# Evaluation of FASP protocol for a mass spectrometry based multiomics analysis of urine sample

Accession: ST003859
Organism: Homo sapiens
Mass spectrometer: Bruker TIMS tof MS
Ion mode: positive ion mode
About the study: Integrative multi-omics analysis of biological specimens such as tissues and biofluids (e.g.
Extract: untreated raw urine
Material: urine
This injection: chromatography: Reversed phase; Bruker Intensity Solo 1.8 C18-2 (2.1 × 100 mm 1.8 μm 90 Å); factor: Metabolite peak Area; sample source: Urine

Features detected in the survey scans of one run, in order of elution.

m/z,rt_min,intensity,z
267.076,6.10,1.8e3,-
130.157,6.11,3.5e3,-
355.181,6.12,2.1e3,1
176.068,6.12,1.8e3,-
218.039,6.13,5.6e3,1
287.156,6.13,5.4e3,-
164.035,6.13,3.4e3,-
134.058,6.13,2.2e3,-
245.183,6.13,2.2e3,-
394.068,6.13,1.9e3,-
212.083,6.13,1.8e3,-
284.058,6.14,8.5e3,1
176.035,6.14,6.7e3,-
352.097,6.14,6.7e3,-
251.135,6.14,6.5e3,1
242.048,6.14,3.6e3,-
180.063,6.14,2.4e3,-
312.047,6.14,2.4e3,-
364.192,6.14,2.3e3,-
366.108,6.14,2.3e3,-
372.087,6.14,2.0e3,-
292.077,6.14,1.9e3,-
235.104,6.15,7.6e3,1
306.039,6.15,5.6e3,-
384.123,6.15,2.7e3,-
309.017,6.15,2.4e3,-
55.017,6.15,2.3e3,-
364.147,6.15,1.9e3,-
134.025,6.15,1.8e3,-
60.080,6.16,8.2e3,-
61.039,6.16,8.2e3,-
535.148,6.16,6.0e3,1
127.073,6.16,4.9e3,-
255.080,6.16,3.8e3,-
223.093,6.16,3.3e3,-
69.032,6.16,3.2e3,-
342.186,6.16,3.0e3,-
120.079,6.16,2.9e3,-
338.139,6.16,2.8e3,-
283.170,6.16,2.6e3,-
209.078,6.16,2.6e3,-
303.103,6.16,2.5e3,-
330.143,6.16,2.5e3,-
428.185,6.16,2.4e3,1
246.610,6.16,2.1e3,-
528.164,6.16,1.9e3,-
362.079,6.16,1.9e3,-
210.157,6.16,1.9e3,-
343.094,6.17,8.6e3,1
290.192,6.17,7.4e3,1
293.108,6.17,4.2e3,1
241.103,6.17,3.9e3,-
274.067,6.17,2.7e3,-
384.195,6.17,2.5e3,-
681.234,6.18,6.3e3,1
332.069,6.18,3.0e3,-
189.073,6.18,2.8e3,-
560.215,6.18,2.7e3,1
434.159,6.18,2.6e3,1
1073.944,6.18,2.4e3,2
129.052,6.18,2.2e3,-
302.192,6.19,6.9e3,-
225.058,6.19,3.2e3,-
439.115,6.19,3.1e3,1
565.158,6.19,3.0e3,1
236.091,6.19,2.3e3,-
327.150,6.19,2.1e3,-
313.674,6.19,1.9e3,2
313.135,6.20,7.9e3,1
239.087,6.20,3.4e3,-
403.165,6.20,3.2e3,1
367.094,6.20,2.0e3,-
385.108,6.20,1.9e3,-
431.112,6.20,1.9e3,-
238.114,6.20,1.8e3,-
415.118,6.20,1.8e3,-
160.037,6.21,3.6e3,-
53.038,6.21,2.8e3,-
67.053,6.21,2.5e3,-
340.133,6.21,2.4e3,-
221.078,6.21,2.2e3,-
171.063,6.21,1.8e3,-
188.104,6.22,4.4e3,-
311.156,6.22,3.2e3,-
317.202,6.22,3.0e3,-
62.059,6.22,2.7e3,-
274.113,6.22,2.6e3,-
50.014,6.23,4.9e3,-
295.161,6.23,2.0e3,-
254.171,6.24,8.0e3,1
320.119,6.24,7.0e3,1
325.084,6.24,4.6e3,-
166.120,6.24,4.4e3,-
396.132,6.24,3.1e3,1
52.030,6.24,2.2e3,-
354.160,6.24,2.2e3,-
55.053,6.24,2.0e3,-
437.099,6.24,1.9e3,-
304.207,6.25,6.2e3,1
257.182,6.25,3.5e3,-
453.155,6.25,2.9e3,1
77.037,6.25,1.9e3,-
285.176,6.25,1.9e3,-
563.753,6.25,1.8e3,2
123.042,6.26,5.3e3,-
108.019,6.26,3.2e3,-
241.114,6.27,6.2e3,1
86.095,6.27,5.6e3,-
53.001,6.27,3.3e3,-
283.161,6.27,3.0e3,-
195.073,6.27,2.7e3,-
342.197,6.28,6.5e3,1
357.123,6.28,3.2e3,1
134.094,6.28,3.1e3,-
327.197,6.28,2.6e3,-
301.081,6.28,2.3e3,-
361.107,6.28,1.9e3,-
69.069,6.29,7.1e3,-
319.131,6.29,4.4e3,-
72.080,6.29,4.3e3,-
297.149,6.29,3.9e3,-
158.079,6.29,3.4e3,-
276.129,6.29,2.8e3,-
83.048,6.29,2.7e3,-
301.135,6.29,2.7e3,-
70.028,6.29,2.6e3,-
328.205,6.29,2.2e3,-
343.156,6.29,2.0e3,-
425.221,6.29,1.8e3,-
175.076,6.30,9.6e3,1
229.151,6.30,9.2e3,1
209.125,6.30,7.6e3,1
70.064,6.30,5.9e3,-
420.170,6.30,4.7e3,1
312.176,6.30,3.0e3,-
145.131,6.30,2.3e3,-
360.196,6.31,5.8e3,1
223.138,6.31,4.3e3,-
61.009,6.31,2.9e3,-
259.106,6.31,2.1e3,-
328.170,6.31,1.8e3,-
393.073,6.32,3.4e3,1
330.113,6.32,3.3e3,-
312.150,6.32,3.0e3,-
244.024,6.32,3.0e3,-
195.062,6.32,2.8e3,-
352.143,6.32,2.8e3,-
277.150,6.32,2.3e3,-
189.099,6.32,2.0e3,-
178.083,6.32,1.8e3,-
136.073,6.32,1.7e3,-
232.060,6.32,4.7e3,-
150.053,6.32,4.4e3,-
106.048,6.32,3.0e3,-
182.077,6.32,2.6e3,-
267.119,6.32,2.5e3,-
144.046,6.32,2.0e3,-
325.171,6.32,1.9e3,-
265.150,6.32,1.8e3,-
263.098,6.33,8.2e3,1
250.070,6.33,7.6e3,-
204.066,6.33,6.5e3,-
217.094,6.33,4.7e3,1
453.180,6.33,4.3e3,1
224.088,6.33,2.6e3,-
333.077,6.33,2.5e3,-
339.065,6.33,2.3e3,-
227.125,6.33,2.3e3,-
363.159,6.33,1.9e3,-
261.120,6.34,9.0e3,-
287.155,6.34,8.2e3,1
272.052,6.34,6.6e3,1
274.106,6.34,4.3e3,1
211.105,6.34,2.6e3,-
91.053,6.34,2.6e3,-
229.115,6.34,2.5e3,-
313.171,6.34,2.3e3,-
352.181,6.34,2.2e3,-
357.171,6.34,2.0e3,-
320.155,6.35,8.6e3,1
309.137,6.35,2.6e3,-
348.063,6.35,2.4e3,-
230.008,6.35,1.8e3,-
655.334,6.35,1.8e3,-
116.068,6.36,3.3e3,-
245.182,6.36,2.6e3,-
269.145,6.36,2.5e3,-
403.154,6.36,2.4e3,-
334.114,6.36,2.1e3,-
266.171,6.36,2.1e3,-
228.156,6.37,5.8e3,-
210.145,6.37,3.7e3,-
218.172,6.37,2.7e3,-
317.109,6.37,1.9e3,-
337.098,6.37,1.9e3,-
151.073,6.37,1.8e3,-
166.084,6.38,5.7e3,-
265.115,6.38,4.1e3,-
203.039,6.38,3.9e3,-
354.149,6.38,3.4e3,-
200.161,6.38,2.3e3,-
262.116,6.38,2.2e3,-
396.122,6.38,2.0e3,-
175.145,6.38,1.8e3,-
348.233,6.39,6.3e3,1
314.155,6.39,4.3e3,1
382.108,6.39,2.7e3,-
282.140,6.39,2.0e3,-
310.160,6.40,9.5e3,1
328.155,6.40,5.6e3,-
311.129,6.40,4.7e3,1
333.047,6.40,3.7e3,1
180.009,6.40,2.3e3,-
362.211,6.40,1.8e3,-
269.055,6.41,7.1e3,-
279.096,6.41,5.4e3,-
162.019,6.41,5.4e3,-
251.045,6.41,5.0e3,1
152.068,6.41,3.8e3,-
227.135,6.41,3.7e3,-
130.048,6.41,3.6e3,-
344.176,6.41,3.5e3,-
293.055,6.41,3.0e3,-
318.095,6.41,2.7e3,-
241.102,6.41,1.9e3,-
621.122,6.41,1.8e3,-
328.097,6.42,4.1e3,-
206.024,6.42,3.6e3,-
309.052,6.42,3.4e3,1
269.109,6.42,3.4e3,-
330.222,6.42,2.7e3,-
350.080,6.42,2.1e3,-
453.154,6.42,1.8e3,-
160.094,6.42,1.7e3,-
135.053,6.43,7.0e3,-
410.150,6.43,2.2e3,-
50.014,6.44,4.8e3,-
153.052,6.44,4.7e3,-
332.129,6.44,4.6e3,1
327.194,6.44,4.0e3,-
209.125,6.44,3.7e3,-
85.027,6.44,3.5e3,-
76.038,6.44,2.5e3,-
251.135,6.44,2.4e3,-
195.110,6.44,2.4e3,-
212.089,6.44,2.1e3,-
233.124,6.44,2.0e3,-
349.177,6.44,2.0e3,-
207.062,6.45,8.4e3,1
289.172,6.45,2.1e3,-
370.108,6.46,3.2e3,1
239.087,6.47,2.2e3,-
244.140,6.47,2.1e3,-
371.260,6.47,2.1e3,-
344.222,6.47,2.0e3,-
199.057,6.47,1.8e3,-
146.058,6.48,5.4e3,1
313.080,6.48,4.6e3,1
334.135,6.48,3.2e3,1
287.192,6.48,2.4e3,-
358.192,6.48,2.0e3,-
257.182,6.48,2.0e3,-
345.110,6.48,2.0e3,-
118.063,6.48,1.9e3,-
288.129,6.48,1.8e3,-
388.118,6.48,1.8e3,-
231.110,6.48,1.7e3,-
261.120,6.49,9.4e3,1
345.233,6.49,5.7e3,1
401.197,6.49,4.7e3,-
629.711,6.49,4.5e3,2
290.192,6.49,3.2e3,-
405.127,6.49,2.6e3,1
194.078,6.50,9.5e3,-
305.080,6.50,2.0e3,-
295.110,6.51,9.7e3,1
565.191,6.51,6.1e3,2
222.084,6.51,5.1e3,-
326.167,6.51,4.8e3,1
409.155,6.51,4.7e3,-
286.136,6.51,2.7e3,-
147.053,6.51,2.6e3,-
247.104,6.51,2.1e3,-
257.146,6.52,6.9e3,-
275.156,6.52,2.1e3,-
480.227,6.52,2.1e3,-
297.138,6.52,2.0e3,-
369.197,6.52,1.8e3,-
229.070,6.53,6.5e3,-
63.022,6.53,5.9e3,-
116.047,6.53,4.4e3,-
61.006,6.53,3.7e3,-
62.014,6.53,3.3e3,-
208.094,6.53,3.0e3,-
172.037,6.53,2.7e3,-
206.078,6.53,2.1e3,-
244.024,6.53,2.0e3,-
353.081,6.53,2.0e3,-
259.096,6.54,4.3e3,-
260.054,6.54,4.0e3,-
230.077,6.54,3.3e3,-
363.157,6.54,3.2e3,-
346.217,6.54,2.8e3,-
318.132,6.54,2.1e3,-
471.285,6.54,2.0e3,-
322.087,6.54,7.9e3,-
304.207,6.54,7.0e3,1
164.068,6.54,5.8e3,-
395.089,6.54,4.4e3,1
205.094,6.54,3.1e3,1
357.123,6.54,3.0e3,-
250.107,6.54,2.7e3,-
286.067,6.54,2.6e3,-
214.084,6.54,2.0e3,-
260.088,6.55,5.0e3,1
255.130,6.55,4.4e3,-
245.182,6.55,4.0e3,-
390.133,6.55,3.7e3,-
259.164,6.55,2.3e3,-
199.093,6.55,2.3e3,-
296.155,6.55,2.0e3,-
254.098,6.56,4.6e3,-
405.180,6.56,3.2e3,1
163.036,6.56,2.7e3,-
268.161,6.56,2.5e3,-
463.124,6.56,2.2e3,-
143.068,6.57,9.6e3,-
319.097,6.57,8.3e3,-
164.035,6.57,5.5e3,-
391.151,6.57,4.4e3,1
281.142,6.57,2.2e3,-
623.114,6.57,1.9e3,-
407.215,6.58,7.1e3,-
272.088,6.58,5.2e3,-
81.032,6.58,3.7e3,-
323.149,6.58,3.3e3,1
366.112,6.58,3.1e3,1
358.199,6.58,2.6e3,-
73.027,6.58,2.2e3,-
122.025,6.58,2.2e3,-
211.141,6.58,1.9e3,-
286.197,6.58,1.8e3,-
433.259,6.59,8.5e3,1
371.139,6.59,6.6e3,1
310.124,6.59,5.2e3,1
344.201,6.59,3.7e3,-
209.125,6.59,3.5e3,-
510.158,6.59,3.4e3,1
264.083,6.59,2.1e3,-
440.203,6.60,5.8e3,1
249.119,6.60,3.3e3,-
451.121,6.60,3.0e3,-
217.094,6.61,5.4e3,1
144.078,6.61,5.0e3,-
359.130,6.61,2.2e3,-
167.068,6.62,3.1e3,-
378.160,6.62,1.9e3,-
340.170,6.63,5.8e3,-
447.228,6.63,2.7e3,1
318.222,6.64,6.3e3,1
356.164,6.64,5.7e3,1
360.063,6.64,4.9e3,1
365.079,6.64,3.0e3,1
182.078,6.64,2.0e3,-
304.161,6.64,1.8e3,-
200.104,6.65,7.1e3,1
72.080,6.65,3.9e3,-
301.081,6.65,3.7e3,-
331.189,6.65,3.5e3,-
346.192,6.65,2.9e3,1
303.097,6.65,2.0e3,-
304.044,6.65,2.0e3,-
259.198,6.65,2.0e3,-
209.041,6.66,2.9e3,-
280.150,6.67,4.6e3,1
740.331,6.67,3.1e3,1
467.111,6.68,9.0e3,1
355.154,6.68,4.0e3,-
291.082,6.68,3.9e3,-
371.222,6.68,3.1e3,1
388.248,6.68,2.8e3,1
480.247,6.68,2.5e3,-
489.093,6.68,2.4e3,1
303.138,6.68,2.2e3,-
449.101,6.68,1.9e3,-
237.070,6.68,1.9e3,-
372.180,6.69,6.7e3,1
423.133,6.69,6.4e3,-
269.156,6.69,3.8e3,-
138.064,6.69,3.6e3,-
393.203,6.69,2.1e3,-
217.102,6.69,2.1e3,-
190.104,6.69,2.0e3,-
297.176,6.70,4.6e3,1
344.110,6.70,2.5e3,-
539.275,6.70,2.1e3,1
441.144,6.71,8.0e3,1
234.055,6.71,4.9e3,-
251.082,6.71,4.4e3,-
227.135,6.71,3.9e3,-
